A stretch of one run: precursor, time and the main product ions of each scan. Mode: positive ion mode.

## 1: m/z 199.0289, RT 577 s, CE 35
157.938/100
83.033/35
110.999/35
97.010/35
81.018/21
107.048/19
121.071/17
94.999/16
92.938/15
68.933/13
181.029/12
100.090/11
128.059/11
114.124/9
156.180/7
180.129/6
71.989/5
109.149/5
86.056/5
125.096/5
79.062/5
67.020/4
84.924/4
171.128/4
84.080/4
81.891/3
123.076/3
97.992/3
153.043/3
71.097/3
135.142/2
94.066/2
124.128/2
139.146/2
137.133/2

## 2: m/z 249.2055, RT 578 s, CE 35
173.168/100
114.881/30
231.093/25
203.053/13
193.028/12
207.973/9
208.907/9
175.053/8
205.053/8
116.859/6
207.001/5
221.022/5
100.877/4
123.088/3
189.016/2
161.010/2

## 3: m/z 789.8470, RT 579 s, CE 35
772.403/100
770.661/79
778.888/70
743.657/68
763.454/47
768.837/40
761.082/37
692.153/36
725.882/32
767.539/13

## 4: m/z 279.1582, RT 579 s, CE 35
204.962/100
149.009/30
167.033/23
238.018/20
261.023/16
237.288/5
243.081/4
236.145/4
234.215/3
201.009/2

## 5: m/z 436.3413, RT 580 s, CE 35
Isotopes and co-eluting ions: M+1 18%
390.990/100
394.933/9
279.087/3
418.840/2
394.266/2

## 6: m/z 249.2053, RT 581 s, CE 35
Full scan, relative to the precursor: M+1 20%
173.152/100
114.999/32
230.979/24
116.906/21
207.927/19
175.089/18
203.157/17
208.879/11
100.885/8
220.800/7
204.932/5
193.117/5
205.905/5
206.945/4
212.968/4
225.905/3
189.035/3
168.925/3
113.141/2
228.235/2
237.804/2

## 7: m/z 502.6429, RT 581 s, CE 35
456.654/100
484.962/76
494.001/54
379.071/39
461.937/37
461.157/34
484.241/33
414.184/32
465.805/28
220.994/26
212.141/24
281.137/21
477.890/19
359.342/18
443.853/17
218.025/16
370.237/15
458.492/15
300.364/13
466.837/13
316.104/11
479.029/8
440.919/7

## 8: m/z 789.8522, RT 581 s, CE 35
771.608/100
738.903/49
744.168/34
721.146/30

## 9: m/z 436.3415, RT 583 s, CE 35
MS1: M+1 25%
391.160/100
418.034/13
390.427/10
394.853/6
149.041/4
431.256/3
407.966/3
415.837/2

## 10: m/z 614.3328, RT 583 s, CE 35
582.102/100
596.666/91
549.832/78
478.852/65
528.169/36
572.786/34
468.889/32
568.251/29

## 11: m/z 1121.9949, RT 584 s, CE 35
990.113/100
878.212/39
890.149/25
778.141/24
991.338/23
879.170/15
858.089/11
891.232/7
679.175/6
970.273/6
889.511/5
666.154/4
870.447/4
667.517/4
868.360/4
546.087/4
443.206/3
575.232/3
678.282/3
746.109/3
461.105/3
1103.476/3
571.150/2

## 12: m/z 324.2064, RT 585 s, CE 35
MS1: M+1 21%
268.152/100
212.156/3

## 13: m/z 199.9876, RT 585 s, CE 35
158.873/100
181.917/4

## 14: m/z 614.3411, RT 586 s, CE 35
596.851/100
595.966/51
221.087/48
573.051/42
604.405/42
599.882/41
552.095/38
530.940/35
524.859/32
557.953/31
567.807/29
343.312/25
571.834/22
527.803/22
597.615/14
478.072/11
607.916/8

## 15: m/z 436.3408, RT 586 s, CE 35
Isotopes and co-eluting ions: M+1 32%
391.209/100
417.920/11
395.057/6
278.864/3
419.127/3
148.924/2
373.990/2
396.091/2
427.957/2
319.046/2

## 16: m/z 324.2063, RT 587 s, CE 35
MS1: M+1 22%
268.189/100
212.111/3

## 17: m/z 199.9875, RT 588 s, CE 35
158.886/100
182.068/6

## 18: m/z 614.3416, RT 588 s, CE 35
591.845/100
596.058/88
573.193/67
568.085/58
599.786/54
604.921/47
588.666/47
597.043/46
243.218/43
538.877/43
509.664/39
570.834/35
575.821/33
585.651/28
357.039/26
363.295/25
461.449/25
606.793/25
577.917/24
534.893/23
597.766/23
579.988/21
483.973/6

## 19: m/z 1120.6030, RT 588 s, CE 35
1111.894/100
1080.415/99
990.335/75
1102.468/45
994.615/38
1045.788/26
1076.863/15

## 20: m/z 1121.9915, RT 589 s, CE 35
990.152/100
890.117/40
878.161/24
991.133/20
778.125/16
666.077/12
790.198/10
767.172/8
678.136/7
879.069/7
779.115/6
970.134/5
1104.306/4
555.085/3
770.238/3
891.031/3
757.995/3
667.269/3
856.202/3
715.105/3
554.166/3
1010.173/2
562.135/2
765.951/2
663.055/2

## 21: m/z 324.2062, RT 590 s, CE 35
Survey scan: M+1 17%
268.173/100
212.121/3

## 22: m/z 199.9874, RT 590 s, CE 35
158.856/100
182.062/5
111.024/3

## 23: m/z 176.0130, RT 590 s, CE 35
158.005/100
135.014/71
129.938/9
148.068/9
154.822/6
133.070/6
136.974/5
148.928/2

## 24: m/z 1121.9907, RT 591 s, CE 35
990.115/100
878.185/38
890.164/25
991.234/12
778.254/10
970.254/7
766.152/7
646.072/5
790.012/4
766.999/4
858.238/3
1008.703/3
879.136/3
537.878/2
830.920/2
891.109/2
421.997/2

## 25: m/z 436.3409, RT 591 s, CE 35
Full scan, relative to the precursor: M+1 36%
391.985/100
395.882/22
391.198/21
419.982/11
260.847/10
413.328/9
396.819/9
427.889/9
409.013/8
132.989/8
265.858/7
283.322/6
416.460/6
410.810/6
308.220/5
336.842/4
421.958/4
327.072/3
400.896/3
418.998/3
148.891/3
166.894/2

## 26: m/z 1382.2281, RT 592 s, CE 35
1372.167/100
1328.194/40

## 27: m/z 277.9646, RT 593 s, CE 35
235.165/100
237.038/41
259.906/26
258.958/9
249.854/7
231.121/6
229.827/4
255.021/4
219.119/3
232.203/3
240.993/3
260.954/2
178.050/2
128.847/2
219.846/2

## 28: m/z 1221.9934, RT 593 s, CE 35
1090.127/100
990.182/88
978.140/25
878.177/14
890.379/13
778.114/10
779.380/9
1091.090/8
765.885/4
766.739/4
654.142/3
758.523/3
991.372/3
879.097/3
979.308/3
858.266/2
443.032/2
442.256/2
455.990/2
1185.690/2
866.076/2
870.540/2

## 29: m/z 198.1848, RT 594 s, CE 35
97.079/100
157.012/80
83.104/74
180.072/62
80.950/57
68.994/52
94.965/51
106.987/48
121.055/48
111.091/41
92.981/39
100.034/29
128.088/27
114.100/26
78.969/21
72.034/19
125.106/18
86.034/17
84.894/16
70.999/13
135.147/12
142.167/12
163.104/11
67.027/11
109.965/7
139.179/7
109.094/6
137.977/6
123.083/5
105.997/4
105.042/4
90.931/4
70.031/3
154.041/3

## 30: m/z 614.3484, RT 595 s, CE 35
572.876/100
569.222/43
588.577/38
591.455/37
605.063/31
568.406/26
573.972/25
524.963/21
535.000/19
597.037/18
331.007/14
315.065/12
567.518/9
598.715/8
300.048/7
587.513/7
398.749/5
286.850/4
281.146/4
560.987/4
319.044/2

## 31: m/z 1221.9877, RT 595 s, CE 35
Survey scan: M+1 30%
1090.060/100
990.167/64
878.150/52
978.113/39
890.254/20
778.170/16
979.156/12
653.931/8
866.115/7
766.179/6
1091.155/6
879.152/5
767.242/5
754.016/3
728.044/3
655.110/3
583.350/3
440.147/3
746.099/3
452.406/3
566.162/3
970.155/2
554.960/2
887.092/2
779.281/2
552.175/2
454.739/2

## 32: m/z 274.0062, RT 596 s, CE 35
233.046/100
255.133/93
256.032/65
230.076/41
259.090/26
199.254/19
201.161/18
245.133/18
217.134/18
251.138/18
227.849/17
231.232/17
138.143/15
206.234/15
120.870/15
202.210/14
216.078/13
143.133/13
175.136/13
228.928/11
160.135/10
246.124/10
215.212/9
203.226/8
164.096/8
149.029/7
212.943/7
171.074/6
250.256/6
211.144/6
258.176/5
207.991/5
195.093/5
157.007/5
189.054/5
173.095/4

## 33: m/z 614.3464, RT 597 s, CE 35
595.907/100
572.980/90
541.689/67
486.963/65
601.161/52
597.066/46
567.538/45
606.749/32
542.566/30
355.440/19
589.864/17
586.734/17
581.293/15
270.185/14
428.692/14
570.903/12
533.862/10

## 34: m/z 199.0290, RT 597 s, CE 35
157.926/100
111.116/40
83.019/39
97.081/36
69.043/25
106.980/24
95.089/22
81.015/20
93.050/20
121.001/15
114.109/13
100.017/13
128.129/10
181.086/10
78.957/10
66.976/8
72.096/8
85.968/7
125.138/7
163.073/6
109.138/6
156.175/6
180.234/5
135.050/5
98.039/4
82.073/4
70.991/4
138.098/3
84.998/3
123.019/3
171.155/3
70.023/3
112.082/3
139.112/3
93.978/3
143.130/3

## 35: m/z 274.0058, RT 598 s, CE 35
232.975/100
255.970/61
255.190/45
252.898/25
204.188/13
246.136/11
246.967/10
131.133/8
245.148/7
228.065/6
175.138/6
171.051/5
265.063/5
149.118/5
257.944/5
213.254/4
171.887/4
121.090/4
227.156/3
251.107/3
173.120/3
198.935/3
145.095/2

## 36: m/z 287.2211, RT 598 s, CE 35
269.042/100
245.985/82
199.108/53
225.102/35
245.237/26
269.860/23
270.998/22
247.087/19
223.169/17
211.101/15
161.205/14
163.141/13
263.901/12
267.013/12
125.026/12
215.189/10
108.931/10
111.121/10
189.063/9
227.227/9
231.160/9
193.129/9
226.075/8
147.084/8
145.095/7
176.994/7
258.989/7
165.123/7
241.118/6
249.834/6
186.989/6
254.965/5
185.136/4
170.196/4
175.786/4
190.986/4

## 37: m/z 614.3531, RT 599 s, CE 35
570.914/100
577.905/45
610.093/42
599.876/40
596.697/39
561.647/36
554.978/32
573.324/29
568.014/27
581.829/17
568.904/14
578.835/13
604.933/13

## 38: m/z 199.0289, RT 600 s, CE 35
157.925/100
110.980/41
97.080/38
83.083/37
120.970/23
68.945/22
106.956/21
81.085/21
95.042/16
93.023/14
128.100/11
114.108/10
100.041/9
66.894/8
181.181/7
78.995/6
125.125/6
71.062/6
96.083/6
84.006/5
134.995/5
71.984/5
139.108/5
109.131/5
171.008/4
156.135/4
138.102/3
122.044/3
123.150/3
94.025/3
108.043/3
142.106/2
112.024/2
85.019/2
70.073/2

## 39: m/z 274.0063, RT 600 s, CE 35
232.962/100
255.137/40
232.296/38
256.241/34
251.209/26
203.187/25
145.004/16
163.074/16
257.047/16
229.875/12
264.916/9
159.137/9
212.917/8
214.774/6
110.882/6
227.992/5
131.123/5
246.016/4
246.796/3
230.774/3
227.224/3
245.127/3
79.017/2

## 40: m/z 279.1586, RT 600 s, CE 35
204.852/100
148.943/39
166.929/22
237.964/19
261.025/15
204.194/8
237.113/7
232.819/4
223.176/4
201.020/4
236.067/2
235.168/2

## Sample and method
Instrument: LTQ-FT (Thermo Fisher Scientific)
Run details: blank injection
Data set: LC-MS analysis of parsley
Repository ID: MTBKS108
